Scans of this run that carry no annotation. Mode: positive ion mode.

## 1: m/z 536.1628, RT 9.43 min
147.0391 11
149.0193 30
167.0319 23
225.0249 7
239.0783 11
281.0368 38
282.0374 11
299.0487 100
300.0488 31
301.0466 13
326.9547 8
344.9673 19
359.0192 13
415.0295 20

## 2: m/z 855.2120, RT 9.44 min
223.0452 8
299.0500 8
355.0598 20
356.0608 14
357.0571 15
359.0202 7
361.0172 5
371.0934 5
372.0928 4
373.0908 7
429.0846 4
430.0854 4
431.0800 4
855.2108 100

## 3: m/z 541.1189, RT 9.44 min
149.0202 1
167.0318 1
283.0355 1
299.0491 1
300.0506 1
301.0475 2
302.0474 1
541.1186 100

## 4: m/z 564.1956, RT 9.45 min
90.9429 10
226.9364 13
281.2774 10
282.2672 100
283.2698 18
299.0467 10
299.2966 23
309.3127 11
310.3002 83
311.3023 15
327.3265 19
561.3558 12
561.4002 14
561.4354 16

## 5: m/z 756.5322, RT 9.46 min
115.0817 2
117.0647 1
173.1310 3
214.1363 1
231.1766 1
753.5444 1
756.5317 100

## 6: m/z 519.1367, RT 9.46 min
147.0405 16
149.0198 33
167.0324 31
223.0462 8
225.0251 13
239.0760 8
281.0394 32
282.0383 7
283.0241 9
299.0483 100
300.0496 27
301.0495 9
344.9657 28
359.0179 13

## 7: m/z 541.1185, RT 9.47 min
147.0384 1
149.0203 2
167.0323 2
281.0359 2
282.0375 1
283.0353 2
299.0490 3
300.0498 3
301.0474 5
302.0478 1
346.9684 1
361.0176 1
417.0296 2
541.1177 100

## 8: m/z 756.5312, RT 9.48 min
115.0825 1
173.1305 2
185.1117 1
214.1355 1
231.1776 1
756.5310 100

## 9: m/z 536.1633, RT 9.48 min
147.0390 15
149.0195 34
167.0320 27
225.0274 11
239.0787 11
281.0371 36
282.0388 14
299.0491 100
300.0504 28
301.0466 17
326.9550 10
344.9666 22
359.0174 15
415.0284 28

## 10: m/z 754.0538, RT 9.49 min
80.9968 9
115.0809 37
117.0594 9
173.1310 100
185.1124 31
214.1353 33
231.1776 37
243.1584 11
272.1826 13
371.2293 8
429.2788 18
751.5469 11
752.5293 9
754.0504 10

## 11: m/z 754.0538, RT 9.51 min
80.9973 11
115.0813 53
117.0642 13
173.1314 100
185.1122 26
214.1359 39
231.1790 18
233.1599 11
243.1601 16
289.2243 15
371.2298 10
427.3056 11
429.2765 14
754.0506 15

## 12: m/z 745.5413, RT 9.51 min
80.9959 9
115.0821 37
117.0614 11
173.1314 100
174.1352 10
185.1130 14
214.1355 12
231.1796 37
299.0468 13
311.2061 9
347.2675 8
371.2343 13
429.2749 11
487.3215 12

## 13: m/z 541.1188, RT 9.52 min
149.0194 3
167.0315 2
211.0753 2
225.0330 2
282.2670 1
283.0350 2
284.0372 2
299.0447 2
300.0518 3
301.0440 3
317.1795 2
418.0302 2
539.4286 2
541.1185 100

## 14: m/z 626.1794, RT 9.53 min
237.0618 27
239.0775 24
281.0372 13
284.9955 22
299.0490 27
355.0610 100
356.0596 35
357.0566 18
400.9775 10
415.0293 11
418.9843 10
541.0043 11
623.0321 80
624.0345 21

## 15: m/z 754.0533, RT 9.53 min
115.0820 50
117.0629 22
173.1311 100
174.1362 18
175.1101 16
185.1132 14
214.1353 24
231.1787 36
232.1823 12
243.1611 19
272.1855 11
289.2236 17
371.2302 11
752.5379 10

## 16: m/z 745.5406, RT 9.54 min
115.0831 45
117.0614 16
149.0191 11
173.1319 100
174.1360 14
185.1156 15
214.1370 18
231.1799 15
232.1832 10
299.0476 13
429.2758 11
445.3097 12
485.3400 12
487.3266 14

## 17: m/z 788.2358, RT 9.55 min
223.0447 8
284.9978 7
299.0532 9
355.0583 35
357.0596 8
359.0208 8
371.0949 16
756.5308 24
757.0322 21
785.1904 24
785.5540 100
786.0551 73
786.1884 13
786.5545 47

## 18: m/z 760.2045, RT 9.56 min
223.0453 18
225.0258 6
281.0374 5
284.9969 6
299.0497 21
355.0605 34
356.0616 11
371.0925 10
429.0816 7
756.5325 54
757.0334 100
757.5347 50
758.0356 20
758.5381 6

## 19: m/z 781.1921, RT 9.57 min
223.0478 4
224.0477 4
285.9982 4
299.0486 6
300.0508 4
301.0468 5
355.0606 9
356.0595 10
357.0591 11
358.0586 5
359.0193 5
371.0901 5
432.0879 4
781.1902 100

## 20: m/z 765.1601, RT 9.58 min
223.0461 9
224.0459 5
225.0391 4
299.0492 9
300.0489 4
301.0464 4
355.0609 11
356.0608 8
357.0590 12
371.0913 4
372.0938 4
373.0893 4
431.0829 4
765.1596 100

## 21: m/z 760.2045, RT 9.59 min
223.0457 49
225.0266 16
281.0376 19
284.9967 18
299.0494 61
355.0607 100
356.0618 32
357.0591 21
359.0199 17
371.0927 33
429.0836 19
756.5324 29
757.0341 48
757.5354 25

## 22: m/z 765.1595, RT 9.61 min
223.0462 7
224.0457 3
225.0290 3
284.9963 3
299.0486 8
300.0501 5
301.0474 5
355.0602 10
356.0612 7
357.0596 11
358.0579 3
371.0921 3
373.0904 4
765.1591 100

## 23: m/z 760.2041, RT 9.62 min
223.0452 54
224.0465 13
225.0255 21
281.0370 18
284.9961 21
297.0694 12
299.0489 61
300.0494 16
355.0600 100
356.0611 36
357.0585 21
359.0196 15
371.0921 30
429.0823 16

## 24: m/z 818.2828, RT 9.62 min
225.0238 23
237.0622 100
238.0619 42
239.0760 35
299.0471 72
300.0462 24
311.0853 27
355.0605 33
359.0192 26
373.0656 42
467.0985 40
541.1169 64
542.1176 27
543.1186 20

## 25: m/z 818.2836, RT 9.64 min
225.0233 26
237.0626 100
238.0627 33
239.0740 25
281.0381 17
299.0469 50
311.0865 26
355.0604 24
359.0186 21
373.0650 35
467.0955 33
541.1200 41
542.1185 19
543.1157 16

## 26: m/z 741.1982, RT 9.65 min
149.0195 28
167.0324 28
225.0249 19
239.0781 28
281.0369 34
299.0492 100
300.0496 26
301.0475 16
341.0074 20
344.9664 17
355.0605 21
359.0191 52
360.0197 15
415.0298 28

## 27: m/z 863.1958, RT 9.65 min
299.0400 24
373.0644 46
374.0658 14
375.0603 7
467.0968 26
468.0986 10
541.1182 47
542.1188 24
543.1170 15
795.2072 100
796.2090 85
797.2067 62
798.2065 27
799.2059 9

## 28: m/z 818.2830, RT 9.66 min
225.0227 31
237.0628 100
238.0622 36
239.0748 38
299.0460 93
355.0616 51
359.0218 34
373.0657 51
467.0952 48
541.1187 97
542.1191 49
543.1138 40
785.5532 50
786.0512 40

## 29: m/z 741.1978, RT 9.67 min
147.0399 14
149.0193 34
167.0319 29
225.0253 17
239.0775 28
281.0370 34
299.0492 100
300.0507 23
301.0466 16
341.0082 18
355.0613 22
359.0186 45
360.0189 20
415.0279 29

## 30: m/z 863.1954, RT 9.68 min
299.0416 23
373.0621 33
374.0649 11
467.0971 23
468.0987 10
469.0982 7
541.1199 54
542.1205 21
543.1166 14
795.2093 100
796.2084 66
797.2081 59
798.2075 21
799.2029 9

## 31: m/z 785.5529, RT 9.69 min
115.0815 1
173.1310 3
223.0456 2
237.0621 4
281.0368 1
284.9967 1
299.0495 3
355.0601 8
359.0198 3
371.0916 4
429.0833 3
445.1146 2
503.1033 1
785.5529 100

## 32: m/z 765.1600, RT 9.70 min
223.0477 5
225.0255 3
281.0389 3
299.0506 3
300.0474 2
301.0449 2
355.0617 5
356.0562 2
357.0591 4
359.0280 2
360.0211 2
431.0812 2
763.5346 3
765.1600 100

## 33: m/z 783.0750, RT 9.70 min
80.9956 13
115.0822 53
117.0626 21
173.1313 100
174.1324 14
185.1136 32
214.1353 41
231.1809 45
243.1603 27
289.2244 17
429.2744 16
543.3905 14
781.1931 65
783.0696 25

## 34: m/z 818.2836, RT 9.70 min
225.0226 8
237.0646 20
238.0654 10
281.0385 8
299.0499 23
355.0588 18
373.0599 21
467.1015 10
541.1134 16
785.5526 100
786.0526 74
786.5538 53
787.0557 16
814.5758 11

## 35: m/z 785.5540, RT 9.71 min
115.0826 1
173.1312 3
185.1133 1
214.1362 1
223.0468 1
237.0628 3
299.0489 2
355.0600 5
359.0211 1
371.0944 2
429.0828 2
445.1115 1
503.1038 1
785.5530 100

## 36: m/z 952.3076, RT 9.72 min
355.0594 12
433.0700 41
434.0699 15
435.0670 11
467.0970 28
468.0991 12
507.0924 16
541.1184 100
542.1183 50
543.1172 36
544.1161 13
615.1401 22
616.1401 13
617.1380 9

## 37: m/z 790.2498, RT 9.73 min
223.0455 8
237.0627 32
238.0627 7
299.0504 20
355.0605 38
356.0600 16
357.0593 9
359.0192 20
371.0929 11
429.0808 13
786.0559 18
786.5566 100
787.0571 58
787.5631 15

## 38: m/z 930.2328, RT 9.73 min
223.0456 12
299.0504 15
355.0606 46
356.0615 32
357.0589 38
358.0587 13
359.0195 14
361.0177 14
371.0922 15
372.0934 15
373.0904 17
429.0830 12
431.0806 16
930.2316 100

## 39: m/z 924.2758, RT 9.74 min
223.0457 17
284.9960 13
299.0491 28
341.0078 11
355.0606 100
356.0615 33
357.0585 18
359.0197 31
360.0198 10
371.0926 44
372.0933 15
429.0826 34
430.0839 14
445.1143 15

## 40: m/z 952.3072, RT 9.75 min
355.0595 14
359.0458 8
433.0699 43
434.0710 12
467.0981 29
468.0992 10
507.0898 15
541.1188 100
542.1192 47
543.1179 33
544.1168 11
615.1398 22
616.1417 12
617.1382 10

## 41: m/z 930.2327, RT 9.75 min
299.0499 14
355.0606 38
356.0615 28
357.0591 37
358.0594 13
359.0196 13
361.0178 12
371.0923 14
372.0931 12
373.0908 16
429.0829 10
430.0836 11
431.0815 15
930.2319 100

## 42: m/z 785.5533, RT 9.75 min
115.0822 1
173.1310 3
185.1139 1
225.0262 1
237.0589 1
299.0504 1
341.0058 1
355.0613 3
356.0555 1
371.0906 1
429.0790 1
445.1108 1
782.2012 2
785.5536 100

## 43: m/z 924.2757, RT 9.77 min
223.0455 17
281.0377 10
284.9960 13
299.0493 28
341.0078 12
355.0606 100
356.0614 34
357.0587 18
359.0195 33
371.0925 44
372.0933 15
429.0826 34
430.0834 14
445.1144 14

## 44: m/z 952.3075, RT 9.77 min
355.0608 15
359.0467 8
433.0692 40
434.0716 14
435.0672 8
467.0975 30
468.0973 12
507.0905 14
541.1183 100
542.1196 45
543.1172 30
544.1189 11
615.1381 22
616.1398 11

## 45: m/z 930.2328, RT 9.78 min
223.0458 10
299.0497 14
355.0601 41
356.0613 32
357.0587 39
358.0595 13
359.0199 15
361.0172 12
371.0928 16
372.0923 12
373.0909 15
430.0833 11
431.0815 16
930.2321 100

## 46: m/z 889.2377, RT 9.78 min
149.0192 17
221.0671 25
225.0246 26
239.0785 51
281.0369 18
284.9964 19
299.0493 56
341.0072 23
355.0603 100
356.0612 38
359.0190 83
360.0200 21
429.0829 67
430.0829 25

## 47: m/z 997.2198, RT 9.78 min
433.0702 54
434.0697 20
467.0980 25
507.0895 19
541.1187 100
542.1191 50
543.1175 32
615.1389 23
616.1430 12
929.2320 77
930.2303 67
931.2300 52
932.2307 28
933.2296 12

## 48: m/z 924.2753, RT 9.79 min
223.0458 17
284.9959 14
299.0495 30
341.0081 10
355.0602 100
356.0609 30
357.0585 19
359.0192 33
360.0197 10
371.0921 39
372.0932 14
429.0826 32
430.0835 12
445.1138 12

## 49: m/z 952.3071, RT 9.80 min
355.0592 11
359.0472 8
433.0701 30
434.0686 10
467.0974 31
468.0979 12
507.0920 13
541.1182 100
542.1204 41
543.1174 31
544.1160 8
615.1378 18
616.1365 10
617.1394 9

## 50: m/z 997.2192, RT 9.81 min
433.0693 44
434.0702 18
467.0962 26
507.0921 14
541.1180 100
542.1202 59
543.1168 31
615.1365 25
616.1420 13
929.2303 82
930.2315 75
931.2297 66
932.2292 30
933.2299 16

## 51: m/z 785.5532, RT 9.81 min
115.0810 2
142.9121 3
173.1295 3
237.0611 4
299.0496 3
355.0628 6
359.0159 2
371.0923 4
429.0827 2
619.3807 4
621.3866 7
782.1895 3
783.1901 5
785.5521 100

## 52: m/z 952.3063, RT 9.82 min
355.0569 10
433.0687 40
434.0699 13
435.0678 8
467.0997 29
468.0990 14
507.0934 11
541.1179 100
542.1189 44
543.1166 37
544.1154 13
615.1359 16
616.1365 8
617.1367 12

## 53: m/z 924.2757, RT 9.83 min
223.0454 16
284.9954 13
299.0487 31
341.0067 10
355.0600 100
356.0607 35
357.0581 18
359.0185 32
371.0920 44
372.0924 14
373.0870 10
429.0816 37
430.0819 14
445.1128 17

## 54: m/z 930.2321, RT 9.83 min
299.0505 16
355.0609 38
356.0606 24
357.0591 35
358.0592 12
359.0199 20
360.0181 10
361.0191 14
371.0912 15
372.0930 10
373.0902 17
430.0824 10
431.0792 15
930.2309 100

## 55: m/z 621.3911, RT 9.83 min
142.9124 73
144.9104 3
160.9255 3
331.9435 3
393.9626 6
415.9612 2
455.9799 3
475.9939 4
477.9841 6
540.0039 17
541.0081 3
558.0139 6
619.3779 6
621.3911 100

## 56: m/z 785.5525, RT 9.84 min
142.9110 7
237.0624 9
299.0462 8
355.0611 13
371.0931 10
415.0342 3
429.0865 4
619.3730 10
621.3909 31
622.3950 6
782.1947 6
783.1931 7
783.5754 4
785.5526 100

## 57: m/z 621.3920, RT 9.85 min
142.9126 61
144.9103 2
160.9276 3
393.9636 3
455.9846 3
475.9905 4
477.9863 6
540.0035 16
558.0126 5
619.3781 4
621.3925 100

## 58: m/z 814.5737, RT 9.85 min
115.0812 2
173.1304 3
185.1130 1
214.1355 1
231.1797 1
239.0778 1
299.0444 1
355.0603 1
371.2350 1
607.3817 1
621.3899 3
622.3976 1
812.6002 1
814.5740 100

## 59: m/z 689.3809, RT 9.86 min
142.9129 19
621.3923 100
622.3959 40
623.3950 12
624.3992 3
686.4413 4

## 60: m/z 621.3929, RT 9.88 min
142.9127 53
144.9098 3
393.9646 4
413.9735 2
455.9801 3
475.9912 4
477.9860 4
540.0046 13
558.0173 4
621.3912 100

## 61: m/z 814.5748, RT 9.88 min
115.0832 1
117.0613 1
173.1314 4
185.1124 1
214.1345 1
239.0759 1
289.2288 1
299.0458 1
355.0601 1
621.3915 3
622.3947 1
812.0948 1
812.5931 1
814.5738 100

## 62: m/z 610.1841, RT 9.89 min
149.0195 15
167.0322 13
221.0657 17
239.0780 33
266.9845 11
281.0373 13
284.9955 32
299.0489 33
300.0500 8
355.0606 100
356.0603 34
357.0586 20
415.0297 9
418.9878 13

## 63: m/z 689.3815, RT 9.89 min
142.9125 17
621.3928 100
622.3961 38
623.3969 12
625.3823 4

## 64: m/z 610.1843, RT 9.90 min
149.0199 15
167.0323 14
221.0666 20
239.0783 38
266.9845 14
281.0376 14
284.9962 35
299.0492 38
355.0609 100
356.0615 34
357.0589 19
400.9775 10
415.0302 9
418.9890 15

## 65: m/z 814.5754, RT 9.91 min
115.0834 1
173.1314 3
174.1334 1
185.1138 1
214.1360 1
231.1786 1
239.0762 1
299.0505 1
355.0611 1
621.3934 3
622.3977 1
814.5754 100

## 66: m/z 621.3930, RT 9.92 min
142.9128 43
144.9095 2
160.9259 2
393.9617 1
455.9848 1
475.9935 2
477.9855 3
540.0056 7
558.0181 3
618.1378 2
619.1368 3
621.3932 100

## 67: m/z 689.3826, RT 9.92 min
142.9128 16
621.3926 100
622.3940 30
623.3954 10
625.3900 5

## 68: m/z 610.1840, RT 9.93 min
149.0197 18
167.0320 14
221.0661 22
239.0782 38
266.9843 16
281.0370 15
284.9961 39
299.0490 40
300.0500 10
355.0602 100
356.0609 35
357.0583 19
400.9773 11
418.9890 13

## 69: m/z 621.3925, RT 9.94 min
142.9126 43
144.9100 2
160.9269 2
393.9607 1
455.9835 2
475.9911 2
477.9830 3
540.0048 7
558.0132 2
618.1402 7
619.1378 5
621.3924 100

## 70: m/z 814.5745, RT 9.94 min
115.0817 2
149.0187 1
173.1306 3
185.1128 2
214.1372 1
225.0234 1
239.0787 1
243.1596 1
355.0657 1
415.0318 1
534.9722 1
621.3896 4
622.3953 1
814.5742 100

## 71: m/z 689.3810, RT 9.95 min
142.9127 17
621.3928 100
622.3945 39
623.3956 11
625.3843 5

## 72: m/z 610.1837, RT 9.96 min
149.0195 17
167.0323 15
221.0664 23
239.0780 37
266.9845 15
281.0369 16
284.9962 39
299.0489 38
300.0494 11
355.0602 100
356.0607 36
357.0582 19
400.9773 11
418.9886 14

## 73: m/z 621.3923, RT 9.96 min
142.9124 36
144.9087 1
160.9247 2
393.9645 1
455.9814 2
475.9868 1
477.9859 4
540.0037 8
558.0151 3
618.1374 10
619.1366 8
621.3918 100

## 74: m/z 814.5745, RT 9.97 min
115.0808 1
173.1311 3
174.1314 1
214.1363 1
243.1603 1
272.1815 1
355.0567 1
429.2806 1
621.3938 5
622.3947 2
623.3994 1
812.0928 1
814.5742 100

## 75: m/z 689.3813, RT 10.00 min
142.9121 18
621.3918 100
622.3948 40
623.3962 10
625.3812 4

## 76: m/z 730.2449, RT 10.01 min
237.0621 100
238.0629 22
239.0609 11
311.0857 6

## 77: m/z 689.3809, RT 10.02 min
142.9125 20
621.3920 100
622.3950 34
623.3966 12

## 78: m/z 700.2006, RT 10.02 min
225.0234 12
237.0617 100
238.0625 25
239.0773 21
284.9943 12
299.0496 14
341.0068 17
355.0600 35
359.0200 43
360.0200 10
429.0826 39
430.0822 21
431.0811 15
621.3935 18

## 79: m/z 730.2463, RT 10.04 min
237.0623 100
238.0634 21
239.0604 11
311.0864 6

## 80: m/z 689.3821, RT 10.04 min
142.9125 22
621.3920 100
622.3944 43
623.3969 12
624.3992 3
625.3852 6
686.4397 6

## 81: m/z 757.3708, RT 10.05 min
142.9120 12
163.0370 4
237.0614 14
239.0724 3
355.0612 3
621.3920 100
622.3938 37
623.3984 13
625.3889 5

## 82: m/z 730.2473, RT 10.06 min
237.0623 100
238.0629 22
239.0603 10
311.0856 5

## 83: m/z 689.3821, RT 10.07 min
142.9122 17
621.3922 100
622.3946 40
623.3928 11
625.3925 4
686.4404 35
687.4446 12

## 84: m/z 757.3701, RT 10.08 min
142.9128 14
237.0631 7
355.0601 4
621.3915 100
622.3956 48
623.3967 9
625.3879 5

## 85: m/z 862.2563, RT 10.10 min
223.0456 13
237.0622 56
281.0378 11
284.9970 12
299.0491 35
355.0605 100
356.0608 28
357.0588 13
359.0181 27
360.0198 10
371.0912 35
372.0925 13
429.0815 28
445.1157 12

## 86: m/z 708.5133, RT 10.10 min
439.1981 13
495.2620 85
496.2661 21
551.3268 100
552.3300 33
553.3336 6
607.3912 93
608.3965 44
609.3983 8
621.3918 6
639.4054 11
663.4535 72
664.4584 34
665.4651 7

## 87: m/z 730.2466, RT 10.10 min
237.0622 60
238.0643 15
239.0603 7
311.0886 6
685.4379 35
686.4407 100
687.4433 39
688.4408 5

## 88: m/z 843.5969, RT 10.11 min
115.0816 1
173.1311 4
182.1684 1
185.1079 1
214.1358 1
231.1766 2
243.1647 1
359.0541 1
621.3954 3
639.4063 1
840.1810 17
841.1772 23
841.6214 1
843.5960 100

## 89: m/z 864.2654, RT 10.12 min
223.0460 14
237.0625 60
238.0629 13
281.0372 11
284.9970 16
299.0493 35
355.0604 100
356.0613 35
357.0584 20
359.0192 33
371.0925 35
372.0932 12
429.0826 24
430.0843 11

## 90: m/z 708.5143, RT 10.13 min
439.1985 19
440.2000 5
495.2624 87
496.2655 31
497.2691 5
551.3265 100
552.3306 33
553.3354 7
607.3911 95
608.3936 41
609.3980 9
663.4545 71
664.4594 36
665.4628 7

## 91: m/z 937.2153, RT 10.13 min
373.0638 46
374.0638 13
375.0611 8
447.0858 22
448.0865 6
467.0972 13
541.1177 45
542.1183 18
543.1180 15
869.2276 100
870.2268 84
871.2259 61
872.2260 30
873.2256 12

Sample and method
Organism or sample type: Rivulariaceae (cyanobacteria)
Mass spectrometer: maXis
Preparation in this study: Cyanobacteria extracts and SPE fractions; UltiMate 3000 UPLC, Kinetex 1.7 um C18 column (50x2.1 mm), maXis Impact HD Q-TOF, ESI.
This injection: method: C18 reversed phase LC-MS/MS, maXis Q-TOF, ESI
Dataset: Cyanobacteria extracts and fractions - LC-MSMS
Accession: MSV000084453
